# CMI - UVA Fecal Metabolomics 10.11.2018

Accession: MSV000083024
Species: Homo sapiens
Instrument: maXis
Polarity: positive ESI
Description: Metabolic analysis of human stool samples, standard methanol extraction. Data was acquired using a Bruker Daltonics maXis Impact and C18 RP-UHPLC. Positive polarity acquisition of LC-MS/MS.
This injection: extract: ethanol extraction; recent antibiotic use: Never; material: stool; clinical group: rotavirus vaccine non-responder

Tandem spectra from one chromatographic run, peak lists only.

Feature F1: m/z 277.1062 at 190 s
strong (>30%): 277.1064
medium (5-30%): 105.0339 122.0599 137.0862 161.0927 174.0645 232.1757 262.1359
weak (<5%): 96.0795 128.9634 154.1276 163.0829 215.1580 220.1324

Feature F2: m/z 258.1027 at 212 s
strong (>30%): 85.0275 105.0343 163.0764 164.0807 258.1007
medium (5-30%): 106.0363 160.9879 161.9980 162.1132 163.1176 179.0014 197.0121 209.0730 215.0258

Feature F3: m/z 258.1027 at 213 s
strong (>30%): 105.0334 163.0767 164.0802 179.0028 215.0235
medium (5-30%): 85.0281 106.0367 117.0912 160.9922 197.0137 197.0854 206.0891 209.0689 258.1029

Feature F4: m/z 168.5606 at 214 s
strong (>30%): 105.0340
medium (5-30%): 99.0787 112.9925 115.0115 131.0012 149.0104 151.0301 157.0569 166.0582
weak (<5%): 93.0481 95.0820 117.0883 123.0840 151.1158

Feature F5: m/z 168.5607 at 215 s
strong (>30%): 105.0335
medium (5-30%): 84.9584 106.0404 112.9913 115.0103 131.0049 157.0509 166.0620
weak (<5%): 109.1043 113.1180 126.0518 147.0345 149.0183 151.0297

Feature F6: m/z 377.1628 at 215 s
strong (>30%): 258.1016
medium (5-30%): 105.0345 112.9906 149.0605 160.9910 179.0018 197.0124 197.0846 206.0894 215.0235 259.1034 295.0836
weak (<5%): 147.9826 151.1320

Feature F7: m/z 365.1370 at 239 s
strong (>30%): 365.1384
medium (5-30%): 81.0701 86.0958 163.0831 199.0635 208.1331 233.1227 243.1017 320.1914 346.2741 349.2225 349.2721 363.2184 363.2590

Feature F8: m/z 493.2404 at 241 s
strong (>30%): 493.2369
medium (5-30%): 88.0386 93.0704 132.0904 172.1148 173.0533 209.1318 348.3300 357.2573 357.2827 381.2481 397.2773 491.3039 491.3466

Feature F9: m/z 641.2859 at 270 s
strong (>30%): 227.0617 227.1307 245.0715 263.0798 641.2885
medium (5-30%): 109.1022 196.1064 209.0553 246.0804 283.0806 331.1859 337.1100 453.1781 623.3607

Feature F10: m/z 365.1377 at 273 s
strong (>30%): 365.1374
medium (5-30%): 121.0660 127.1079 162.0628 194.1109 195.0961 199.0011 205.0772 225.1127 243.1012 257.2027 275.2051 299.0931 363.3042

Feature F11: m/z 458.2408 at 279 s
strong (>30%): 458.2417
medium (5-30%): 85.0283 91.0538 93.0716 105.0684 119.0856 129.0779 130.0880 144.1035 153.0902 191.0677 245.0404 423.3118 455.3232

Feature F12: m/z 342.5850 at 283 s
strong (>30%): 105.0341 149.0609 283.0276
medium (5-30%): 77.0381 106.0370 150.0641 163.0776 239.0021 265.0154 267.0182 285.0322
weak (<5%): 81.0336 212.9873 284.0272

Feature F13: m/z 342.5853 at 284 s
strong (>30%): 105.0342 149.0602 283.0276
medium (5-30%): 106.0370 150.0654 163.0752 285.0295
weak (<5%): 77.0390 81.0342 212.9873 239.0031 265.0174 267.0176 284.0309

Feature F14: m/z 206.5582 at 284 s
strong (>30%): 105.0336
medium (5-30%): 81.0340 106.0338 149.0648 160.9926 179.0029 197.0124
weak (<5%): 119.0516 119.0924 125.0464 151.1109 166.1203 182.9871 190.9996

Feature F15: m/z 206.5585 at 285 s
strong (>30%): 105.0342
medium (5-30%): 92.9647 106.0354 109.0700 118.9789 149.1373 160.9929 166.0101 179.0009 184.0040 188.1441 197.0155 198.0110
weak (<5%): 156.9836

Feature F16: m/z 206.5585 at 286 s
strong (>30%): 105.0343
medium (5-30%): 106.0366 145.1040 160.9926 179.0016 197.0113 204.0542
weak (<5%): 77.0377 107.0810 126.9842 150.1366 161.9775 179.9779 195.0466

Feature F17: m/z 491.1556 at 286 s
strong (>30%): 105.0339 334.0971
medium (5-30%): 85.0287 149.0618 160.9921 179.0002 197.0152 215.0238 335.1026
weak (<5%): 77.0383 93.0712 145.0541 198.0204 371.0844

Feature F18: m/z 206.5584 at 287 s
strong (>30%): 105.0343 179.0035
medium (5-30%): 77.0418 81.0337 84.9510 93.0675 94.0666 149.0648 158.9768 160.9941 184.0020 195.0474 196.1229 197.0160

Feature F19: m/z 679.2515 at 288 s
strong (>30%): 337.1107 365.1379
medium (5-30%): 149.0611 197.0148 198.0107 217.1356 338.1121 366.1364 619.2200 620.2316
weak (<5%): 203.1090 235.0451 371.0840 677.4068

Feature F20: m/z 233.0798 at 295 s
strong (>30%): 233.0822
medium (5-30%): 100.9680 105.0343 115.0097 131.9271 136.1136 140.9898 150.9389 152.9677 178.1092 187.0016 200.1275 221.1534 226.9887

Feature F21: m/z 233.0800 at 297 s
strong (>30%): 102.0260 233.0817
medium (5-30%): 88.9556 101.0223 102.9700 114.9581 119.9554 126.1591 136.0769 143.9985 144.0642 151.9397 203.1310 218.9934

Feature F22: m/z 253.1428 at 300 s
strong (>30%): 253.1444
medium (5-30%): 81.0707 93.0737 105.0685 115.0757 119.0852 145.0225 149.1332 153.1321 159.0518 208.0608 219.2152 249.0627 250.0748

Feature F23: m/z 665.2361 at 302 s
strong (>30%): 337.1077 351.1221
medium (5-30%): 338.1104 352.1271
weak (<5%): 89.0607 163.0771 177.1002 199.1312 204.0689 254.1434 339.1122 353.1294 552.3161

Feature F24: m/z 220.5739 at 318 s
strong (>30%): 105.0336 197.0123
medium (5-30%): 81.0332 131.0023 135.0436 146.9746 149.0096 164.9892 176.0752 178.9998 209.0631 209.1154 215.0273 218.0751

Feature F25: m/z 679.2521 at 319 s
strong (>30%): 337.1060 365.1361
medium (5-30%): 338.1093 366.1403
weak (<5%): 163.0758 313.0877 327.1880

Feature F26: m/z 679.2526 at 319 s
strong (>30%): 337.1070 365.1392
medium (5-30%): 338.1094 366.1447
weak (<5%): 132.1029 163.0768 184.0732 205.1290 327.1885 335.1907 339.1075 345.1923 357.2196 363.2087

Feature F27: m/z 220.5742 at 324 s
strong (>30%): 105.0340
medium (5-30%): 77.0375 160.9883 178.9990 196.9522 197.0115 215.0231
weak (<5%): 78.0418 95.0470 134.8613 161.1022 163.0749 203.9844 209.0337

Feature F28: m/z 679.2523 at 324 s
strong (>30%): 337.1052 337.2067 365.1381 366.1402
medium (5-30%): 89.0603 163.0769 319.1946 338.1103 338.2098 355.2125 370.2057 676.3237 676.4042 676.9066

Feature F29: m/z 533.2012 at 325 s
strong (>30%): 105.0340 362.1290
medium (5-30%): 160.9920 163.0764 179.0036 197.0124 215.0241 301.1119 363.1334 503.1401 504.1418
weak (<5%): 106.0377 399.1162 521.1489

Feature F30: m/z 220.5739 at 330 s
strong (>30%): 105.0337
medium (5-30%): 81.0338 95.0474 116.9987 160.9908 163.0787 179.0027 197.0130 209.0701 215.0254
weak (<5%): 147.9837 150.1339 164.0786 219.0214

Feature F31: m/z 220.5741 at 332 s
strong (>30%): 105.0333
medium (5-30%): 81.0365 93.0722 116.9829 160.9926 161.1311 162.9978 163.0752 196.9829 197.0136 198.9685 208.9449 215.0216 218.0689

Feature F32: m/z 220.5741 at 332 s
strong (>30%): 105.0344
medium (5-30%): 106.0374 160.9906 163.0740 179.0084 197.0138 200.9859 215.0242
weak (<5%): 77.0359 82.9602 83.0878 109.1076 196.9862 201.0399

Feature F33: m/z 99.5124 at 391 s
strong (>30%): 97.0108
medium (5-30%): 78.9974 88.0057 93.0004 96.0105

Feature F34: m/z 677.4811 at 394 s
strong (>30%): 365.1385 677.4826
medium (5-30%): 223.1010 337.1066 366.1395 441.3357
weak (<5%): 158.0581 167.9411 305.2672 349.1966 357.2451 358.2658 380.1541 438.2933

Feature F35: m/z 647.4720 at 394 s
strong (>30%): 337.1066 647.4723
medium (5-30%): 338.1109 645.4600
weak (<5%): 134.0922 170.1026 175.1400 260.1677 290.2554 336.0061 371.2428 412.2946 536.8038 645.4073

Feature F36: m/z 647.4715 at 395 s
strong (>30%): 337.1057 647.4696
medium (5-30%): 115.0823 133.0879 338.1044 351.7279 626.5702 645.4088
weak (<5%): 261.1662 447.2881 497.3639 616.8537 626.4810 645.2299

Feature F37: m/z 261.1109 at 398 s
strong (>30%): 261.1122
medium (5-30%): 82.0665 86.0975 100.9928 113.0610 119.0828 135.1201 140.0015 178.9994 206.1299 229.0209 242.0198 251.9179
weak (<5%): 174.0658

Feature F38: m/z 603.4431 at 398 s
strong (>30%): 603.4441
medium (5-30%): 133.0998 209.1096 299.1378 337.1035 366.1419 410.3225 553.3679 601.4030
weak (<5%): 193.9224 212.0461 271.1453 353.1993 365.1387

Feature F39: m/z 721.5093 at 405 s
strong (>30%): 721.5078
medium (5-30%): 88.1210 89.0616 253.1806 269.1438 358.1294 719.4607
weak (<5%): 105.0658 121.1040 326.2112 351.2903 490.4350 661.4219 683.3898

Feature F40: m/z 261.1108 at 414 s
strong (>30%): 82.0643 95.9212 96.0677 105.0764 151.0189 160.9760 170.0087 177.0762 194.8644 212.8963 217.8875 234.9998
medium (5-30%): 97.1018 231.0532

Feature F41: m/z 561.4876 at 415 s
strong (>30%): 561.4887
medium (5-30%): 81.0713 95.0849 133.0999 135.1203 187.1491
weak (<5%): 121.1019 125.0964 169.0171 173.1273 207.1164 297.1674 301.1405 559.4225

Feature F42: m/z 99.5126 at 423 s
strong (>30%): 88.0044 97.0094 98.0069
medium (5-30%): 78.9986 89.0023 93.0021
weak (<5%): 76.9332

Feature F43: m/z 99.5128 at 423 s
strong (>30%): 97.0106
medium (5-30%): 79.9960 88.0108 89.0035 97.0339 97.9999

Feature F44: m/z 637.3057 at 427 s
strong (>30%): 147.1184 337.0229 581.2430 582.2393 637.3069
medium (5-30%): 83.0482 119.0846 163.0154 239.0487 337.1082 338.0305 393.0872 469.1184 525.1796

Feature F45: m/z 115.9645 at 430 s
strong (>30%): 115.9661
medium (5-30%): 92.9434

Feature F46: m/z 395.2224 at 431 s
strong (>30%): 174.9911 331.1790 349.1902 367.2013
medium (5-30%): 116.9844 130.9991 143.0014 177.0009 185.0135 209.0818 313.1703 351.1863 368.2030 369.1979

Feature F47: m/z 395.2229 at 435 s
strong (>30%): 331.1802 349.1858 367.1982 369.1898
medium (5-30%): 143.0008 158.9971 174.9896 187.0267 190.0095 209.0840 313.1672 333.1733 368.2095 370.2027

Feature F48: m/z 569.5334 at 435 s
strong (>30%): 569.5372
medium (5-30%): 89.0355 107.0872 109.1051 113.0796 139.0382 148.8501 150.9911 152.0854 159.1215 313.2876 566.3458 566.4261 567.3970

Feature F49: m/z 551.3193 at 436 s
strong (>30%): 551.3191
medium (5-30%): 89.0602 115.9616 191.0018 223.0645 225.0461 267.0006 299.0657 355.0693 471.9870 477.2495 536.9932 540.5016 549.2994

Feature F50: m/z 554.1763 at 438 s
strong (>30%): 207.0354 223.0604 225.0446 226.0494 227.0237 299.0634 355.0699 551.3228
medium (5-30%): 209.0113 223.0324 281.0545 371.1045 372.0938 552.3347

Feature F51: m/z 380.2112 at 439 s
strong (>30%): 131.0006 140.9848 142.9994 174.9930 185.0139 189.0081 199.0308 203.0215 223.1002 339.1856 357.1955
medium (5-30%): 114.9693 167.0114 213.0432

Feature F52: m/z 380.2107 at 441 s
strong (>30%): 131.0001 143.0012 153.0224 156.9821 170.9940 174.9916 181.0550 184.9892 185.0084 189.0089 203.0238 337.1786 339.1822 357.1978

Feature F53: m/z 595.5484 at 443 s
strong (>30%): 595.5513
medium (5-30%): 75.0250 97.1009 105.0342 113.0764 137.0625 154.0763 163.0720 168.9924 204.1476 207.2196 213.0029 264.1645 576.5301

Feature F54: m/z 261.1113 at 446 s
strong (>30%): 261.1099
medium (5-30%): 105.0691 109.0633 153.0257 157.9899 196.0089 197.9446 217.9952 230.8916 233.8873 238.9137 241.8596 243.1233 247.9141

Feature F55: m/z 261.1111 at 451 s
strong (>30%): 261.1124
medium (5-30%): 84.0606 171.9536 177.0955 197.0074 202.8695 205.8652 210.8744 212.8762 220.8685 228.8999 230.8940 241.0223 251.9134

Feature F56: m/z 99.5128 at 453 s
strong (>30%): 97.0101
medium (5-30%): 87.0085 88.0039 89.0027 96.9892 98.0081
weak (<5%): 78.9984

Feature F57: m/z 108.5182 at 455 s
strong (>30%): 79.9985 87.0048 88.0043 97.0104 106.0149
medium (5-30%): 75.9450 99.8728 101.0107

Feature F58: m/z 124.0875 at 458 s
strong (>30%): 124.0880
medium (5-30%): 109.0153

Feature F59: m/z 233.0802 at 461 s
strong (>30%): 233.0823
medium (5-30%): 98.9668 115.9630 123.9700 133.0670 147.0929 163.0748 181.0609 203.9961
weak (<5%): 178.0056 191.0572

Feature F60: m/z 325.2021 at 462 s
strong (>30%): 116.9735 261.8985 325.2031
medium (5-30%): 79.0528 191.8637 202.8710 215.8988 233.9009 238.8876 243.8807 245.8827 259.9026 279.9083 280.9081
